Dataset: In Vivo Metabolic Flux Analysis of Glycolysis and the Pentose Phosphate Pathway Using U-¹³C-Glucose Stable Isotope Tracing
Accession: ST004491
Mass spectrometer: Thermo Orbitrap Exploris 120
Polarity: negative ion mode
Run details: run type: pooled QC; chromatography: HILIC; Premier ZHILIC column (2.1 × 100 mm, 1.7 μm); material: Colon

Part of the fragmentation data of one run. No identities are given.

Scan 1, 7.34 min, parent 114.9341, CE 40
minor [<25%]: [71.014 97.931 99.926]
major [>25%]: [114.934]

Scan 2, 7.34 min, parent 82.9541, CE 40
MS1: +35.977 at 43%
minor [<25%]: [50.054]
major [>25%]: [82.954]

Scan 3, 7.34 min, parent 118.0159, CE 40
minor [<25%]: [66.010 90.010]
major [>25%]: [100.926 118.016]

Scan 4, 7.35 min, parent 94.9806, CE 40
major [>25%]: [76.970 94.981]

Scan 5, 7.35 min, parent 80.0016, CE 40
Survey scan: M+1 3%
minor [<25%]: [50.751 55.509 66.108 71.706]
major [>25%]: [80.002]

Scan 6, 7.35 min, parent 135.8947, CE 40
minor [<25%]: [66.010]
major [>25%]: [93.021 135.895]

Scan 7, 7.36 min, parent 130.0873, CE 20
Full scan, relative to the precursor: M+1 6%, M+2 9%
minor [<25%]: [53.198 64.899 70.270 112.897]
major [>25%]: [130.087]

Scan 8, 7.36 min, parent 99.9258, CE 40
minor [<25%]: [57.302]
major [>25%]: [99.926]

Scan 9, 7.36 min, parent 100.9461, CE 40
minor [<25%]: [100.926 100.934]
major [>25%]: [100.946 101.061]

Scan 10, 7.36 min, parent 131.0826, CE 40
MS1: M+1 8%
minor [<25%]: [57.819 72.207 82.066 91.154 106.295]
major [>25%]: [131.083]

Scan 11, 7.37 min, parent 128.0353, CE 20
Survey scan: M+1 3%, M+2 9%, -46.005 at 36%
minor [<25%]: [60.341 63.730 72.415 79.991 84.282 84.727]
major [>25%]: [128.035]

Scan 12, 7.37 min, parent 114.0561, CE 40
major [>25%]: [97.931 114.056]

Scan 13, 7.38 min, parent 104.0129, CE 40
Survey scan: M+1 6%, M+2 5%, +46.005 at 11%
minor [<25%]: [50.944 51.420 58.209]
major [>25%]: [104.013]

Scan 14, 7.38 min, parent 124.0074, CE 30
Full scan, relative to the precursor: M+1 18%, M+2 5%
major [>25%]: [79.957 124.007]

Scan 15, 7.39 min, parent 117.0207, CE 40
minor [<25%]: [117.021]
major [>25%]: [99.926]

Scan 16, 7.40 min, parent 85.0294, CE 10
minor [<25%]: [57.994]
major [>25%]: [85.030]

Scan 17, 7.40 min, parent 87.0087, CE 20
minor [<25%]: [51.999]
major [>25%]: [54.979 87.009]

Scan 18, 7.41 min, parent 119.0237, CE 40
minor [<25%]: [92.013 93.021 94.981 99.925 101.006 117.001]
major [>25%]: [66.010 76.970 101.924]

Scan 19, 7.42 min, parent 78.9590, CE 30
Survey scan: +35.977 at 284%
minor [<25%]: [52.671 57.060]
major [>25%]: [78.959]

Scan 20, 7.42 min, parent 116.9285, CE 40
minor [<25%]: [66.010 90.010]
major [>25%]: [100.926]

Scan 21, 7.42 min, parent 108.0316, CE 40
major [>25%]: [66.010 108.032]

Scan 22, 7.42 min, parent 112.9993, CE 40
major [>25%]: [68.996 112.999]

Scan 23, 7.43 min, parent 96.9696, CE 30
major [>25%]: [78.959 96.970]

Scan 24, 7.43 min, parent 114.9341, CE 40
minor [<25%]: [71.014 97.931]
major [>25%]: [114.934]

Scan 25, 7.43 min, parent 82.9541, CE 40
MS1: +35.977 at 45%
minor [<25%]: [66.959]
major [>25%]: [82.954]

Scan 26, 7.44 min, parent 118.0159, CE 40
minor [<25%]: [66.010 90.010 101.924]
major [>25%]: [100.926 118.016]

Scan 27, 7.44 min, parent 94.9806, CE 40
minor [<25%]: [50.940]
major [>25%]: [76.970 94.981]

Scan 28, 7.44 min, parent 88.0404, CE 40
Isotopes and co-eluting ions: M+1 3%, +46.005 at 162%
minor [<25%]: [75.415]
major [>25%]: [88.040]

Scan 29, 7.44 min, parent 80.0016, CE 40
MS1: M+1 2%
minor [<25%]: [58.600 72.642]
major [>25%]: [80.002]

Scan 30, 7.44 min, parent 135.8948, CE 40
minor [<25%]: [66.010 109.016]
major [>25%]: [93.021 135.895]

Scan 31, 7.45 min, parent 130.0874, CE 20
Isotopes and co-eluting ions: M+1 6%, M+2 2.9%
minor [<25%]: [52.057 52.776 61.492 78.776 116.790]
major [>25%]: [130.087]

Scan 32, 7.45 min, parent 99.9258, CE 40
minor [<25%]: [66.601 67.966 74.676 81.443]
major [>25%]: [99.926]

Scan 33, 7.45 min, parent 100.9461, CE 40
minor [<25%]: [100.926 100.934]
major [>25%]: [100.946 101.061]

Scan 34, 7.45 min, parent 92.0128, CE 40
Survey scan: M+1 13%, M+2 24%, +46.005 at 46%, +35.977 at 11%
major [>25%]: [65.015 66.010]

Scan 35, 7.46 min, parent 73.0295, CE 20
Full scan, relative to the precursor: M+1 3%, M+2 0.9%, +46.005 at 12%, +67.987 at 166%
major [>25%]: [54.817 65.094 65.719 70.634]

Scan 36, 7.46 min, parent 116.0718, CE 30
major [>25%]: [99.926 116.072]

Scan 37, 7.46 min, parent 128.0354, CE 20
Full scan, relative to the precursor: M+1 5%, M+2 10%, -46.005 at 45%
minor [<25%]: [70.254 85.921 123.596]
major [>25%]: [128.036]

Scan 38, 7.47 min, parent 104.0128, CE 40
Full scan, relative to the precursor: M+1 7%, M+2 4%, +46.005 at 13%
minor [<25%]: [50.923 50.986]
major [>25%]: [104.013]

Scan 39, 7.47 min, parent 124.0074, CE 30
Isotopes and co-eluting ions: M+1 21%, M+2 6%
minor [<25%]: [79.958]
major [>25%]: [124.008]

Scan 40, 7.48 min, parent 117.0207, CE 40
minor [<25%]: [117.021]
major [>25%]: [99.926]

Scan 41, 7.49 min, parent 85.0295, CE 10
minor [<25%]: [55.941]
major [>25%]: [85.030]

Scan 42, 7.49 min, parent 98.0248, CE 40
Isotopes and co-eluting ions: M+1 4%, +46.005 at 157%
minor [<25%]: [95.625]
major [>25%]: [98.025]

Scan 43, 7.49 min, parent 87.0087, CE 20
major [>25%]: [60.939 87.009]

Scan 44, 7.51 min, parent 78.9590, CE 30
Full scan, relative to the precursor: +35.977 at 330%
minor [<25%]: [75.950]
major [>25%]: [78.959]

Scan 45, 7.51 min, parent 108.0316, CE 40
minor [<25%]: [54.095 103.675]
major [>25%]: [66.010 108.031]

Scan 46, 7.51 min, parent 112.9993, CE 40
major [>25%]: [68.996 112.999]

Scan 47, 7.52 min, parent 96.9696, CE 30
major [>25%]: [78.959 96.970]

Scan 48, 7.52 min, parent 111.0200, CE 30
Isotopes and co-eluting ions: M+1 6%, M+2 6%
minor [<25%]: [68.026 83.014]
major [>25%]: [111.020]

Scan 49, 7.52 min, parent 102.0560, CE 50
major [>25%]: [102.057]

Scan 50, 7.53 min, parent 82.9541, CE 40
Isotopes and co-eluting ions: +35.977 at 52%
minor [<25%]: [58.133 58.154 64.165]
major [>25%]: [82.954]

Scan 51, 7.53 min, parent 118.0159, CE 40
minor [<25%]: [90.010]
major [>25%]: [100.926 118.016]

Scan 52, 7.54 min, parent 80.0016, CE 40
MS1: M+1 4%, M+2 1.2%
minor [<25%]: [79.957]
major [>25%]: [80.002]

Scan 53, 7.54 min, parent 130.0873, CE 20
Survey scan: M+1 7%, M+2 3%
minor [<25%]: [50.712 55.359 76.590 85.198 89.985 104.954]
major [>25%]: [130.088]

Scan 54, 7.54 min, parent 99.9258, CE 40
minor [<25%]: [53.683]
major [>25%]: [99.926]

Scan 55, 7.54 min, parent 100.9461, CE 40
minor [<25%]: [92.859]
major [>25%]: [100.946]

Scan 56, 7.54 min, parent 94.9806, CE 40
minor [<25%]: [57.990]
major [>25%]: [76.970 94.981]

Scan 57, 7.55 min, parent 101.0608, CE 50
minor [<25%]: [97.870]
major [>25%]: [101.061]

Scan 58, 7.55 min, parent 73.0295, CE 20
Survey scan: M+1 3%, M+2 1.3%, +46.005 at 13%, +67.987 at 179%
major [>25%]: [58.770]

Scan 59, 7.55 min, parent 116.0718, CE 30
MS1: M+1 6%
major [>25%]: [99.926 116.072]

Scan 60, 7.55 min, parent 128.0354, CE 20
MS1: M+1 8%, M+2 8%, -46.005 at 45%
minor [<25%]: [52.047 55.143 103.099]
major [>25%]: [128.035]
